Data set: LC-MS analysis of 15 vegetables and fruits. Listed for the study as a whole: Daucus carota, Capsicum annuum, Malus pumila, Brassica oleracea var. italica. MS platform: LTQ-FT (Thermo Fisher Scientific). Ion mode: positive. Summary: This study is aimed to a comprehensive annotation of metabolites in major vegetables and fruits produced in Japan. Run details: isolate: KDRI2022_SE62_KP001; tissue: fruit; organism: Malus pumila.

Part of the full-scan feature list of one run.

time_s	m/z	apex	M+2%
5392	839.164	1.5e4	-
5392	640.552	1.2e4	-
5396	517.351	1.7e4	-
5411	426.289	9.6e3	-
5414	484.273	1.1e4	-
5417	611.601	1.2e4	-
5417	671.541	8.7e3	-
5421	967.424	2.1e4	-
5421	277.217	1.2e4	-
5424	295.226	2.0e4	-
5424	967.402	1.7e4	-
5424	392.228	9.1e3	-
5424	408.221	7.7e3	-
5428	410.238	1.1e4	-
5432	391.284	1.4e4	-
5432	239.212	8.3e3	-
5435	454.265	8.9e3	-
5447	748.643	3.1e4	-
5447	522.357	1.2e4	-
5449	528.300	1.1e4	-
5449	452.249	7.0e3	-
5453	612.646	3.4e4	-
5453	843.097	3.3e4	-
5453	747.084	2.7e4	-
5453	959.677	2.4e4	-
5453	325.256	1.5e4	-
5453	466.263	8.9e3	-
5453	470.263	8.7e3	-
5453	357.243	7.6e3	-
5456	611.604	1.5e4	-
5456	450.266	8.7e3	-
5471	277.178	1.1e4	-
5475	325.113	1.2e4	-
5489	454.266	1.1e4	-
5489	414.233	9.4e3	-
5492	654.528	1.1e4	-
5492	342.254	1.1e4	-
5492	323.238	7.7e3	-
5498	839.165	1.6e4	-
5498	426.290	1.0e4	-
5498	504.317	9.1e3	-
5503	841.133	1.5e4	-
5503	470.263	9.1e3	-
5509	611.950	1.4e4	-
5512	408.222	8.2e3	-
5523	676.595	1.4e4	-
5523	195.088	1.4e4	-
5523	561.196	1.0e4	-
5523	675.326	9.1e3	-
5526	611.608	1.4e4	-
5526	271.188	1.1e4	-
5526	468.282	1.0e4	-
5526	668.603	9.1e3	-
5532	426.289	1.1e4	-
5532	506.287	6.8e3	-
5535	741.518	2.2e4	-
5535	751.775	1.3e4	-
5535	528.298	1.0e4	-
5537	536.267	2.7e4	-
5537	741.527	2.2e4	-
5540	398.237	9.1e3	-
5543	641.560	1.1e4	-
5543	470.263	9.3e3	-
5550	750.993	1.3e4	-
5553	670.710	1.8e4	-
5553	671.550	9.7e3	-
5555	510.294	9.8e3	-
5561	747.090	3.2e4	-
5561	361.222	1.9e4	-
5561	239.212	1.0e4	-
5564	566.316	6.6e3	-
5568	715.500	1.7e4	-
5576	283.263	1.2e4	-
5579	1120.607	1.6e4	-
5584	654.525	1.1e4	-
5584	668.604	9.9e3	-
5584	271.188	9.0e3	-
5584	195.088	7.2e3	-
5587	466.263	1.4e4	-
5587	482.260	1.1e4	-
5591	748.644	2.7e4	-
5591	830.664	1.2e4	-
5595	524.306	1.1e4	-
5599	325.114	8.8e3	-
5603	468.279	1.4e4	-
5607	846.066	1.9e4	-
5607	279.232	1.3e4	-
5610	354.319	1.4e4	-
5610	641.567	1.2e4	-
5610	645.590	1.0e4	-
5613	470.256	1.4e4	-
5613	512.302	1.2e4	-
5613	528.306	8.2e3	-
5616	561.197	1.6e4	-
5616	558.315	9.5e3	-
5618	410.234	1.2e4	-
5618	271.188	1.0e4	-
5624	522.357	1.2e4	-
5628	830.671	1.2e4	-
5631	967.418	2.1e4	-
5634	455.353	1.6e4	-
5639	673.628	1.1e4	-
5642	653.523	1.8e4	-
5642	484.277	1.7e4	-
5642	1127.642	1.7e4	-
5642	281.247	1.1e4	-
5642	394.243	7.6e3	-
5645	640.557	2.5e4	-
5645	499.342	2.5e4	-
5647	962.253	2.5e4	-
5647	668.607	1.5e4	-
5647	676.597	1.2e4	-
5647	283.263	8.2e3	-
5651	653.595	1.0e4	-
5651	598.348	9.3e3	-
5654	190.050	1.6e4	-
5654	524.300	9.8e3	-
5654	528.305	8.8e3	-
5657	611.607	1.3e4	-
5661	524.311	1.2e4	-
5666	671.963	3.4e4	-
5666	750.989	1.4e4	-
5666	325.254	8.9e3	-
5670	271.189	1.0e4	-
5673	959.680	2.2e4	-
5673	839.173	1.4e4	-
5676	673.642	8.9e3	-
5678	1097.949	1.9e4	-
5678	540.304	1.5e4	-
5678	506.290	1.0e4	-
5680	962.239	2.7e4	-
5680	803.653	2.3e4	-
5680	514.389	2.2e4	-
5680	785.647	1.7e4	-
5680	427.358	1.6e4	-
5680	409.345	1.5e4	-
5680	346.284	9.8e3	-
5680	510.294	9.5e3	-
5682	437.342	2.4e4	-
5682	715.508	2.3e4	-
5682	654.520	1.5e4	-
5685	482.258	1.3e4	-
5685	676.377	1.0e4	-
5688	562.072	1.2e4	-
5692	391.284	1.3e4	-
5700	352.305	9.1e3	-
5703	715.514	1.7e4	-
5703	426.233	1.5e4	-
5703	239.211	1.1e4	-
5703	392.229	8.2e3	-
5706	524.299	8.5e3	-
5710	425.296	1.7e4	-
5713	964.830	2.8e4	-
5713	653.511	1.6e4	-
5713	492.283	8.0e3	-
5717	653.593	1.5e4	-
5717	544.297	6.6e3	-
5721	508.286	1.0e4	-
5724	641.567	1.8e4	-
5724	281.247	9.6e3	-
5729	414.233	1.2e4	-
5729	654.520	1.2e4	-
5731	466.266	1.3e4	-
5733	741.517	1.4e4	-
5733	279.231	1.3e4	-
5736	425.301	1.7e4	-
5736	450.270	1.1e4	-
5739	454.264	1.5e4	-
5742	645.594	1.6e4	-
5742	346.281	9.9e3	-
5742	398.239	9.1e3	-
5742	526.319	8.9e3	-
5745	558.315	1.3e4	-
5745	394.242	1.1e4	-
5745	645.582	1.1e4	-
5749	1105.761	1.5e4	-
5753	510.293	1.1e4	-
5756	468.276	1.1e4	-
5759	751.768	1.6e4	-
5759	653.586	1.6e4	-
5762	283.263	1.5e4	-
5765	514.245	2.2e4	-
5765	466.270	1.3e4	-
5765	586.352	1.0e4	-
5768	702.216	1.4e4	-
5768	839.178	1.4e4	-
5771	391.282	1.3e4	-
5771	352.302	9.9e3	-
5771	428.336	9.5e3	-
5775	610.567	3.1e4	-
5775	279.232	1.7e4	-
5779	964.825	3.4e4	-
5779	962.241	3.1e4	-
5779	637.549	1.0e4	-
5779	450.263	9.8e3	-
5783	959.692	2.2e4	-
5786	749.421	1.1e4	-
5789	414.232	9.0e3	-
5791	494.292	1.1e4	-
5794	470.261	1.7e4	-
5794	611.609	1.4e4	-
5799	951.847	1.5e4	-
5801	959.681	2.4e4	-
5801	412.255	1.1e4	-
5805	967.419	2.6e4	-
5805	600.469	1.9e4	-
5805	676.372	1.4e4	-
5805	354.318	1.2e4	-
5807	846.067	1.7e4	-
5807	195.087	9.0e3	-
5807	281.248	8.9e3	-
5811	560.321	1.4e4	-
5811	488.268	1.1e4	-
5816	428.339	1.1e4	-
5816	271.189	1.0e4	-
5816	352.304	8.6e3	-
5819	847.066	1.7e4	-
5819	741.530	1.4e4	-
5819	438.272	8.2e3	-
5822	414.233	1.1e4	-
5828	466.264	1.7e4	-
5828	644.496	1.5e4	-
5830	556.444	1.5e4	-
5833	967.429	2.6e4	-
5833	671.550	1.5e4	-
5833	468.280	1.5e4	-
5837	426.236	8.0e3	-
5839	510.285	1.2e4	-
5841	1124.112	1.6e4	-
5845	653.511	2.0e4	-
5853	273.096	3.2e4	-
5853	448.289	3.0e4	-
5853	964.833	2.9e4	-
5853	420.258	2.3e4	-
5853	434.275	2.3e4	-
5853	354.320	1.2e4	-
5857	962.242	2.5e4	-
5857	959.677	2.4e4	-
5857	670.708	2.0e4	-
5857	269.138	1.9e4	-
5857	952.848	1.8e4	-
5860	600.464	2.3e4	-
5860	847.065	2.3e4	-
5860	484.273	1.8e4	-
5860	654.517	1.6e4	-
5860	524.304	1.3e4	-
5860	586.346	1.2e4	-
5862	645.592	2.1e4	-
5862	473.285	2.1e4	-
5862	839.159	1.7e4	-
5867	613.692	3.2e4	-
5869	460.748	1.7e4	-
5869	408.221	1.1e4	-
5873	967.419	2.1e4	-
5873	396.224	7.5e3	-
5876	500.276	1.4e4	-
5878	938.866	1.3e4	-
5883	964.822	2.9e4	-
5883	951.835	2.0e4	-
5883	454.264	1.3e4	-
5883	428.335	1.1e4	-
5883	587.556	9.6e3	-
5886	953.861	1.8e4	-
5889	484.278	1.7e4	-
5889	482.261	1.7e4	-
5889	667.503	7.5e3	-
5891	558.314	1.6e4	-
5891	537.530	1.1e4	-
5894	528.298	1.5e4	-
5896	953.845	2.1e4	-
5896	391.285	1.5e4	-
5896	195.088	6.4e3	-
5899	751.774	1.6e4	-
5899	271.188	1.1e4	-
5902	573.295	2.0e4	-
5902	574.303	1.6e4	-
5902	658.522	7.3e3	-
5905	967.425	2.7e4	-
5905	611.602	1.4e4	-
5905	512.417	1.2e4	-
5907	740.519	2.1e4	-
5910	653.492	1.2e4	-
5913	846.069	1.9e4	-
5913	484.396	1.3e4	-
5913	500.267	1.1e4	-
5916	426.234	1.2e4	-
5918	354.318	1.4e4	-
5918	482.265	1.2e4	-
5918	602.338	1.1e4	-
5921	644.494	1.5e4	-
5921	329.286	1.2e4	-
5921	598.350	9.6e3	-
5925	738.507	1.7e4	-
5925	391.283	9.3e3	-
5927	952.852	2.0e4	-
5930	484.278	1.4e4	-
5930	454.264	1.3e4	-
5930	488.268	1.3e4	-
5930	452.247	7.4e3	-
5933	839.162	1.8e4	-
5933	470.263	1.6e4	-
5933	596.324	9.7e3	-
5936	847.060	2.0e4	-
5938	676.382	1.5e4	-
5941	463.131	2.2e4	-
5941	740.525	2.0e4	-
5941	428.337	1.6e4	-
5941	392.227	9.7e3	-
5943	962.239	3.0e4	-
5943	558.317	2.0e4	-
5943	670.715	1.5e4	-
5943	524.309	1.4e4	-
5946	283.262	1.1e4	-
5946	271.187	9.5e3	-
5949	964.824	3.3e4	-
5955	536.163	1.8e4	-
5958	537.534	1.3e4	-
5958	183.086	1.1e4	-
5961	570.458	1.4e4	-
5961	500.272	1.4e4	-
5961	966.114	1.1e4	-
5968	310.310	2.9e4	-
5968	350.268	8.7e3	-
5971	468.277	1.5e4	-
5971	466.267	1.3e4	-
5971	426.234	1.1e4	-
5973	834.613	1.9e4	-
5973	329.286	1.8e4	-
5976	519.136	1.3e4	-
5979	598.343	1.8e4	-
5985	669.599	1.7e4	-
5985	510.288	1.3e4	-
5991	937.867	3.2e4	-
5991	512.418	2.1e4	-
5994	745.539	1.3e4	-
6002	937.857	3.4e4	-
6007	558.314	2.3e4	-
6007	470.267	1.5e4	-
6007	414.232	1.3e4	-
6010	427.378	3.4e4	-
6010	952.841	3.4e4	-
6010	749.425	2.3e4	-
6010	584.326	1.9e4	-
6010	452.249	1.4e4	-
6014	328.320	1.1e4	-
6017	424.365	3.5e4	-
6017	528.303	3.3e4	-
6017	537.534	2.2e4	-
6017	450.267	2.0e4	-
6017	391.285	1.9e4	-
6020	602.340	2.7e4	-
6020	470.257	2.4e4	-
6020	472.277	1.9e4	-
6022	657.562	2.8e4	-
6026	642.577	3.0e4	-
6030	670.707	3.5e4	-
6030	790.593	3.2e4	-
6033	239.212	3.3e4	-
6033	847.067	2.8e4	-
6033	488.270	2.4e4	-
6033	414.236	2.3e4	-
6037	482.262	2.6e4	-
6037	598.343	1.8e4	-
6037	740.510	1.6e4	-
6041	468.277	2.6e4	-
6041	746.556	2.3e4	-
6044	602.346	2.0e4	-
6048	632.350	3.1e4	-
6048	653.587	3.0e4	-
6048	438.265	2.1e4	-
6052	484.276	3.5e4	-
6052	510.291	3.1e4	-
6052	450.275	1.9e4	-
6056	574.317	1.9e4	-
6060	602.335	3.2e4	-
6060	452.250	2.5e4	-
6060	482.266	2.2e4	-
6063	528.300	2.9e4	-
6063	408.223	2.1e4	-
6071	565.369	2.7e4	-
6071	271.188	2.3e4	-
6071	494.294	2.1e4	-
6071	436.248	1.8e4	-
6075	846.075	2.8e4	-
6082	500.270	2.6e4	-
6082	470.260	2.5e4	-
6085	540.302	2.7e4	-
6088	954.850	3.5e4	-
6092	527.434	3.5e4	-
6092	526.283	1.6e4	-
6100	454.266	2.6e4	-
6106	410.240	3.1e4	-
6106	512.301	2.7e4	-
6109	470.269	2.4e4	-
6115	494.294	2.5e4	-
6115	482.259	2.0e4	-
6118	421.349	3.1e4	-
6118	426.233	2.8e4	-
6120	466.265	3.2e4	-
6123	482.269	2.1e4	-
